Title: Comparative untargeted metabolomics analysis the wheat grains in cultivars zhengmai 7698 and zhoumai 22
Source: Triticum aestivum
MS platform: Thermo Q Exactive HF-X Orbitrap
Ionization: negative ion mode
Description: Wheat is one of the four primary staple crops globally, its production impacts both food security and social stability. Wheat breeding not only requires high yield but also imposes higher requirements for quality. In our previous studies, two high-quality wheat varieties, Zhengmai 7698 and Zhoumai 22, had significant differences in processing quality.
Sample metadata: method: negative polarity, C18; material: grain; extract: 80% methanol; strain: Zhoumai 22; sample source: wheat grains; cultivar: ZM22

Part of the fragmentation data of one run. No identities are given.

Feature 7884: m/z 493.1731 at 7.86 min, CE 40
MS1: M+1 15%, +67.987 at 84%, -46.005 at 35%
87.041 48
94.969 50
118.967 53
146.960 202
174.958 286
213.765 41
213.793 74
213.822 211
213.859 280
213.893 72
213.918 52
216.186 86
216.206 192
216.227 160
216.253 56
288.941 48
301.004 111
340.088 101
366.102 47
379.181 999
433.018 41
447.170 76

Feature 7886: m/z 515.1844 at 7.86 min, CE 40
112.985 75
118.966 39
146.960 440
174.931 24
174.955 999
242.943 507
300.990 88
310.932 187
315.197 25
340.087 29
379.177 162
447.174 39

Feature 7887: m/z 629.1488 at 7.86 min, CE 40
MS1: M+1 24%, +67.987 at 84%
61.988 379
62.052 502
174.956 664
185.038 407
295.234 574
301.000 999
315.202 434
361.055 412
379.186 671
447.179 552

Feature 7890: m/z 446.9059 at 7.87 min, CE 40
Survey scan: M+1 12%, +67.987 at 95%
112.984 70
118.967 48
146.960 398
174.931 23
174.955 999
220.056 54
220.080 22
225.008 20
242.943 455
265.151 33
300.991 30
310.937 54
315.199 40
333.209 24
379.188 177

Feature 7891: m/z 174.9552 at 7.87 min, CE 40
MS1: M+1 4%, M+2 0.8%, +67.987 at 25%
118.965 295
146.960 999
160.976 42
174.955 164

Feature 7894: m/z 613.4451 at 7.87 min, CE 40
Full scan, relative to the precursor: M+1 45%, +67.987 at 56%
65.036 34
95.049 39
100.035 39
167.959 42
171.104 136
195.141 126
215.820 185
215.847 210
248.778 38
277.217 331
295.228 999
300.970 78
301.006 80
317.210 553
361.202 40
521.775 45
613.445 735

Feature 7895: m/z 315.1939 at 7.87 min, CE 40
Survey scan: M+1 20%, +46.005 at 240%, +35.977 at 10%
54.892 75
93.034 181
110.974 765
121.066 277
149.097 108
150.955 181
150.983 85
159.206 93
169.008 85
178.950 334
178.965 263
190.993 94
191.071 154
215.106 141
217.123 137
228.990 124
229.198 130
247.002 85
247.174 999
247.210 733
249.115 98
266.990 230
272.143 116
294.982 159
297.188 146
301.002 582

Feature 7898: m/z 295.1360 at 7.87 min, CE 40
113.097 37
171.102 425
179.145 31
183.102 80
195.138 480
216.204 50
251.240 26
277.184 68
277.217 999

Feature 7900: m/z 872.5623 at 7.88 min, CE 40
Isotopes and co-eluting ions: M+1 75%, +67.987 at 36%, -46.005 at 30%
62.945 85
86.962 87
112.986 161
165.197 91
300.990 999
480.489 98
711.302 248

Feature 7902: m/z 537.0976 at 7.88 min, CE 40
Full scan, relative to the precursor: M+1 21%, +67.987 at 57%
96.959 317
112.985 89
216.853 21
216.874 24
265.118 28
265.148 999
300.996 33
333.135 452

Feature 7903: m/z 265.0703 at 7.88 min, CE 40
96.959 999

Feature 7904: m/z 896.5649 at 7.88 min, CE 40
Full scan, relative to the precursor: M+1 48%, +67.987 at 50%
112.986 999
200.160 436
300.978 998
341.148 420
454.743 479

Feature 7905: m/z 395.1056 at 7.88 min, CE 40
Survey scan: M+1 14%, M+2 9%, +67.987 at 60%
96.959 715
102.947 20
146.938 27
180.912 35
190.928 29
265.148 999
300.996 41
395.105 547

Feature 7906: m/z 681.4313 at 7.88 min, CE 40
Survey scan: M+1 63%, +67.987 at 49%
63.976 176
216.189 478
216.210 919
216.232 504
277.220 233
295.231 435
300.992 995
317.218 189
363.173 246
363.216 999
390.012 220

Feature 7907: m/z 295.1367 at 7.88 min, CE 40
59.013 26
113.097 40
171.102 443
183.101 57
195.138 387
251.242 25
277.184 59
277.217 999

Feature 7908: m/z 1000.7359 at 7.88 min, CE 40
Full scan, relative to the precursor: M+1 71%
75.025 78
78.958 105
95.901 82
175.058 88
243.008 90
245.867 81
279.233 999
300.973 382
301.016 214
458.262 91
472.692 82
476.346 87
576.134 82
636.326 100
709.485 102
709.613 142
814.015 98
1000.740 528

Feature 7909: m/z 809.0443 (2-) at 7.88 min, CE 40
118.103 207
152.995 244
221.645 502
221.666 404
255.233 999
265.148 817
300.957 420
301.010 640
709.528 254

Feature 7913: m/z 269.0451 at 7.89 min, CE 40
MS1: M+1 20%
98.956 21
98.964 5
100.960 19
181.065 14
197.060 15
210.032 12
213.057 5
224.050 6
225.055 148
227.038 8
228.992 9
241.050 46
248.999 8
269.046 999

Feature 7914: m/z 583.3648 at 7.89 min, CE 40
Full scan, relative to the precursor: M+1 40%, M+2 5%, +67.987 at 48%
96.959 385
146.960 62
174.955 139
242.943 64
265.103 31
265.118 45
265.148 999
310.931 41
583.365 58

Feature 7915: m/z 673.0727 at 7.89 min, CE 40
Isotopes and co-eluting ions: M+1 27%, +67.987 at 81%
85.057 203
119.129 202
147.087 189
210.259 185
241.214 188
265.152 761
301.002 999
333.139 389
587.344 210

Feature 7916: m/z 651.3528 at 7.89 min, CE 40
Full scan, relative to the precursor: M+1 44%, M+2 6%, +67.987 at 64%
96.959 323
214.060 725
214.086 262
265.148 999
274.033 63
300.997 233
305.955 74
333.140 193
472.420 65
583.368 81

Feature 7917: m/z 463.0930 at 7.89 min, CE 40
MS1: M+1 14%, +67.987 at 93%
96.959 606
102.948 25
118.967 33
140.075 22
146.939 27
146.960 177
174.955 231
180.914 40
187.119 22
265.148 999
301.006 114
395.052 27
395.106 958
410.877 24

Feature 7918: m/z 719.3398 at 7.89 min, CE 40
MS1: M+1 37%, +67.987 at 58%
96.959 401
230.926 87
265.148 999
301.004 514
333.140 132
464.147 87
475.098 83
542.832 92
710.487 156

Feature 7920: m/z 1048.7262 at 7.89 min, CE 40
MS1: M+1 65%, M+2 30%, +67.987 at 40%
88.040 44
96.959 607
152.896 45
265.148 999
300.861 46
300.976 195
301.031 90
699.458 55
711.763 58

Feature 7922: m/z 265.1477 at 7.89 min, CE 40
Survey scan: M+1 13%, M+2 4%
96.959 875
265.148 999

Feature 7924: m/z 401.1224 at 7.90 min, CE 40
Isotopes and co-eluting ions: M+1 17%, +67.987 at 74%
96.959 369
214.014 51
265.103 28
265.118 38
265.148 999
333.135 178

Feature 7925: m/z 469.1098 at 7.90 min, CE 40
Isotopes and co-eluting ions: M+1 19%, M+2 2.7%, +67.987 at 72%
96.959 329
112.985 22
265.103 32
265.118 39
265.148 999
300.978 23
333.136 238

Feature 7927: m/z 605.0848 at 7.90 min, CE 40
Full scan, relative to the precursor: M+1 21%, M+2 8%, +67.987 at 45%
50.958 64
53.911 64
70.897 65
96.959 366
112.986 103
210.156 85
265.148 999
278.314 75
300.978 182
333.135 592

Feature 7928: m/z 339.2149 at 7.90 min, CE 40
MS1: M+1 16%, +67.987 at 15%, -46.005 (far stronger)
225.222 38
271.228 999
293.211 28
300.995 24
339.215 455

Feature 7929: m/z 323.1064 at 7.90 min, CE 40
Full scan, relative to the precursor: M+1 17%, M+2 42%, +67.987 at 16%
96.959 513
216.863 21
265.104 27
265.118 43
265.148 999
302.992 22
323.107 191

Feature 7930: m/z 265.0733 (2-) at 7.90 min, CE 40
96.959 999
213.625 62

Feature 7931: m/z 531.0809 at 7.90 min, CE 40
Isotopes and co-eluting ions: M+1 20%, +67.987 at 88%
71.029 38
96.959 557
146.960 208
174.955 477
188.816 39
265.148 999
300.994 94
395.106 939
463.032 39
463.099 125
470.985 46
511.009 38
516.133 37
524.652 38

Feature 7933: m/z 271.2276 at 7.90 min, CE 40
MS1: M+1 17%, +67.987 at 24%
215.888 7
215.914 15
225.222 33
253.218 13
269.217 8
271.228 999

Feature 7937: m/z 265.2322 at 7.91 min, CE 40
96.959 999
216.853 21

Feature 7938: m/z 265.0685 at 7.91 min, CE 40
96.959 999

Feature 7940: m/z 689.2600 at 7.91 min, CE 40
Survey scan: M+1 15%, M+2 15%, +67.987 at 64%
96.959 568
151.913 125
265.147 999
300.967 451
301.011 585
553.292 508

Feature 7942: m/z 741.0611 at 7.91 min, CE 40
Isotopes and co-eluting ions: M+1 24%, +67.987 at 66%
78.958 245
239.856 239
255.236 516
265.149 423
268.274 179
277.218 999
279.235 437
301.003 718
396.346 185

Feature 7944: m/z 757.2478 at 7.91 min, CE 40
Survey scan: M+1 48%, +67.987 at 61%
73.003 104
96.960 309
214.892 999
214.917 305
265.147 641
300.994 337
387.995 108
553.295 363

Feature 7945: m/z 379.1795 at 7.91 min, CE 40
96.959 102
118.965 51
146.960 446
160.976 26
174.955 999
242.944 249
265.148 185
293.212 26
301.004 28
315.196 46
340.083 28
349.170 26
379.179 371

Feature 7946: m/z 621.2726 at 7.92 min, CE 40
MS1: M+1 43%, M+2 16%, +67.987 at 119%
74.050 97
96.959 603
146.049 109
191.027 108
265.148 999
298.958 112
300.993 568
307.856 98
493.741 111
553.285 612

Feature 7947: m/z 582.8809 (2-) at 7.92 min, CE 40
96.959 309
146.960 118
174.955 439
242.943 160
265.103 31
265.118 42
265.148 999
266.152 79
300.985 49
310.931 105
378.918 70

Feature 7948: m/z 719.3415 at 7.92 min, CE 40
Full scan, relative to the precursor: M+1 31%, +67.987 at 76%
89.014 108
96.960 344
265.147 999
300.990 978
493.877 124
574.436 140
710.945 269

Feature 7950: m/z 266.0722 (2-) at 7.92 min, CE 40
96.959 999
97.958 52
214.570 29

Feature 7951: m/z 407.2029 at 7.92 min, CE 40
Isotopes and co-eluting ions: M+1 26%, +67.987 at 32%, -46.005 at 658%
62.906 92
89.024 325
112.984 788
159.017 127
242.949 92
271.228 999
271.819 96
300.989 801
326.990 186
333.197 109
339.215 932
387.007 113
407.197 228

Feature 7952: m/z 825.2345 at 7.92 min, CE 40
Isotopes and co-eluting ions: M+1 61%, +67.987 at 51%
300.965 376
301.007 999
382.755 197
600.653 204
710.160 528
817.886 227

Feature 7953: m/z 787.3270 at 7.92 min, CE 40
65.006 356
238.296 392
265.151 792
300.972 999
301.020 723
383.921 431
452.661 390
511.480 427

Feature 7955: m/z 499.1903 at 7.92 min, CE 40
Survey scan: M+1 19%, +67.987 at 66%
112.985 999
130.984 97
158.979 214
159.136 50
171.103 55
180.974 78
226.967 103
277.222 195
295.228 444
300.985 466
317.211 97
363.216 927
399.223 203
467.211 220
479.003 54

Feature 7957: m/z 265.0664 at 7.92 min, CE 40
96.959 999

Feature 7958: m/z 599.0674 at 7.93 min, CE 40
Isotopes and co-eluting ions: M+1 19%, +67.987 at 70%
77.958 113
96.960 341
146.961 215
174.957 271
177.874 114
265.149 999
300.992 863
395.109 250

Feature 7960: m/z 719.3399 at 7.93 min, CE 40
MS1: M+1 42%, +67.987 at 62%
50.067 230
82.055 219
89.862 250
96.959 291
265.152 999
300.983 928
470.131 232
502.080 331

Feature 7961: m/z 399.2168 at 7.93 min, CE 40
88.117 38
96.959 656
98.001 111
99.009 107
107.885 36
110.975 519
236.042 38
265.148 999
268.988 39
299.207 93
300.979 185
301.021 67
301.217 220
338.992 69
355.233 48
358.997 67
399.218 835
